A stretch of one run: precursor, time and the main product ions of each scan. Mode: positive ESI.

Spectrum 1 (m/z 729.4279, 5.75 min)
120.075 <12>
155.109 <14>
169.133 <12>
183.107 <18>
195.112 <14>
197.122 <14>
199.103 <35>
200.133 <100>
201.138 <17>
217.123 <15>
227.097 <55>
228.128 <23>
229.119 <27>
230.107 <11>
245.119 <32>
308.185 <14>
342.182 <30>
343.184 <11>
344.169 <92>
345.181 <20>
358.199 <12>
409.232 <12>
427.248 <11>
455.269 <39>
456.241 <10>
472.281 <18>
473.281 <10>
537.278 <13>
555.288 <11>
555.332 <12>
583.304 <74>
584.294 <25>
584.329 <27>
620.324 <11>
638.335 <30>
639.323 <11>

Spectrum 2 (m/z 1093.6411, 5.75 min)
199.103 <7>
227.097 <21>
229.112 <7>
247.122 <5>
342.173 <5>
344.174 <100>
345.177 <16>
454.220 <5>
455.257 <6>
472.233 <8>
583.316 <22>
584.316 <7>
638.347 <5>
865.467 <6>
926.483 <42>
927.487 <24>
928.491 <7>
1032.590 <7>

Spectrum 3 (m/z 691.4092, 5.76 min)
120.075 <15>
183.144 <26>
195.112 <16>
197.121 <15>
198.126 <12>
199.103 <33>
211.137 <29>
217.128 <20>
227.098 <51>
229.112 <29>
229.145 <15>
245.121 <38>
247.128 <18>
296.190 <14>
308.183 <16>
326.169 <12>
342.176 <42>
343.179 <13>
344.173 <86>
345.177 <13>
358.194 <14>
415.730 <22>
427.266 <17>
455.253 <44>
456.257 <12>
472.282 <16>
474.268 <11>
486.263 <11>
555.311 <20>
583.315 <100>
584.313 <31>
620.317 <14>
621.326 <11>
638.333 <15>
650.375 <14>
689.335 <20>

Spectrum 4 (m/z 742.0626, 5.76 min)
86.090 <5>
98.057 <5>
141.099 <14>
155.114 <20>
169.130 <5>
183.109 <14>
183.145 <25>
195.102 <7>
197.117 <6>
199.106 <7>
200.134 <100>
201.133 <8>
211.139 <14>
217.129 <7>
227.097 <16>
228.127 <20>
229.147 <10>
230.109 <10>
245.108 <8>
308.193 <10>
312.185 <5>
342.167 <5>
344.181 <19>
409.234 <6>
440.237 <7>
474.746 <11>
537.300 <6>
583.318 <6>
633.696 <5>
638.339 <10>
666.002 <33>
666.342 <30>
666.674 <24>
666.980 <9>
667.036 <8>
667.358 <6>

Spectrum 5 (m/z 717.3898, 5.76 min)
110.074 <7>
169.137 <11>
183.150 <15>
197.093 <9>
197.144 <7>
199.107 <26>
211.112 <12>
211.144 <18>
217.131 <11>
227.101 <48>
229.118 <13>
229.148 <20>
242.128 <8>
245.111 <25>
252.127 <8>
263.139 <9>
310.205 <24>
312.173 <7>
326.156 <10>
326.210 <9>
344.178 <100>
345.173 <20>
346.173 <7>
359.204 <9>
365.215 <14>
367.229 <9>
409.273 <20>
427.260 <7>
454.217 <8>
455.264 <14>
457.261 <7>
508.340 <29>
509.339 <11>
509.371 <9>
583.316 <44>
584.305 <9>

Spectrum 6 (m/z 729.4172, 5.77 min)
120.078 <13>
155.116 <13>
169.131 <9>
183.112 <13>
195.109 <10>
197.127 <9>
199.107 <33>
200.138 <100>
201.139 <10>
217.131 <15>
227.100 <59>
228.132 <28>
229.116 <20>
245.125 <20>
247.125 <11>
296.196 <9>
308.194 <15>
326.173 <9>
342.179 <33>
344.179 <96>
345.183 <18>
358.212 <9>
368.201 <9>
409.245 <11>
427.269 <15>
455.263 <38>
456.266 <9>
472.289 <16>
486.268 <11>
537.304 <9>
555.326 <12>
583.320 <73>
584.323 <25>
620.335 <12>
638.349 <31>
682.391 <9>

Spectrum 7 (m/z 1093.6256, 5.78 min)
199.105 <8>
227.100 <21>
229.115 <5>
247.126 <5>
342.179 <6>
344.178 <100>
345.182 <17>
454.226 <5>
455.260 <7>
472.238 <8>
472.288 <4>
583.320 <26>
584.324 <8>
638.349 <6>
865.474 <5>
926.495 <44>
927.498 <25>
928.502 <8>
1032.607 <7>
1033.607 <4>

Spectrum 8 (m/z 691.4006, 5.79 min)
120.079 <21>
126.052 <14>
183.146 <24>
195.110 <20>
197.126 <14>
199.104 <39>
211.140 <32>
217.131 <24>
227.102 <47>
229.116 <28>
229.150 <15>
245.126 <41>
308.195 <20>
326.171 <13>
342.177 <45>
343.186 <15>
344.177 <90>
345.183 <19>
358.208 <20>
391.222 <12>
409.244 <16>
424.745 <12>
427.269 <17>
428.273 <12>
455.262 <53>
456.266 <17>
472.293 <26>
473.295 <11>
486.265 <20>
537.304 <13>
555.329 <22>
583.319 <100>
584.328 <37>
620.339 <12>
638.352 <24>
639.352 <14>

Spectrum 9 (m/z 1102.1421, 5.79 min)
199.105 <7>
200.137 <6>
227.100 <19>
228.133 <5>
229.115 <5>
245.111 <6>
247.126 <6>
308.195 <7>
342.180 <4>
344.179 <100>
345.182 <17>
454.226 <6>
455.258 <6>
472.236 <10>
583.321 <20>
584.323 <8>
638.348 <5>
865.474 <6>
926.494 <38>
927.498 <19>
928.502 <7>
990.539 <13>
991.038 <11>
991.542 <8>
1032.609 <5>

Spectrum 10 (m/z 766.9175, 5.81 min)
120.078 <16>
169.130 <70>
197.123 <22>
199.104 <34>
217.131 <15>
227.100 <45>
229.123 <17>
245.126 <16>
247.131 <12>
292.121 <28>
296.198 <12>
310.134 <38>
342.180 <31>
344.181 <71>
345.174 <15>
381.204 <58>
409.207 <100>
410.182 <21>
410.212 <22>
427.248 <11>
454.222 <12>
455.245 <30>
455.320 <12>
472.288 <14>
480.282 <18>
481.250 <11>
486.264 <11>
508.188 <25>
508.269 <50>
508.369 <17>
509.289 <14>
555.332 <16>
583.302 <51>
584.237 <11>
584.319 <29>
607.292 <10>

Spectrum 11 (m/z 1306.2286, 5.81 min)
227.088 <13>
227.112 <14>
344.078 <31>
344.100 <31>
344.163 <92>
344.191 <87>
344.274 <34>
345.166 <12>
345.198 <15>
453.277 <12>
455.213 <12>
472.208 <14>
472.245 <21>
583.177 <16>
583.213 <20>
583.305 <31>
583.365 <31>
583.482 <16>
584.358 <15>
635.307 <12>
635.362 <14>
636.334 <12>
653.212 <14>
653.351 <48>
654.349 <19>
654.405 <15>
926.456 <100>
926.516 <100>
926.802 <12>
927.341 <17>
927.461 <53>
927.529 <49>
928.484 <17>
928.520 <18>
1025.539 <14>
1025.640 <12>

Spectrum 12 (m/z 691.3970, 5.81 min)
98.060 <12>
120.080 <25>
126.052 <27>
169.131 <12>
183.111 <11>
183.149 <27>
195.113 <12>
197.127 <25>
199.106 <51>
211.144 <34>
217.132 <30>
227.100 <100>
229.116 <25>
233.162 <12>
245.124 <53>
246.125 <12>
292.166 <11>
308.192 <24>
326.169 <11>
342.178 <61>
343.180 <12>
344.182 <93>
345.194 <19>
358.212 <16>
409.264 <15>
427.277 <18>
455.271 <49>
456.265 <15>
472.285 <22>
486.276 <25>
555.346 <14>
583.328 <90>
584.323 <22>
620.353 <14>
638.292 <13>
638.353 <21>

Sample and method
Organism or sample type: Staphylococcus aureus
Instrument: impact
Strain: LAC
Time: 2.0 h
Method: positive polarity, MS2
Medium: CA-MHB
Project: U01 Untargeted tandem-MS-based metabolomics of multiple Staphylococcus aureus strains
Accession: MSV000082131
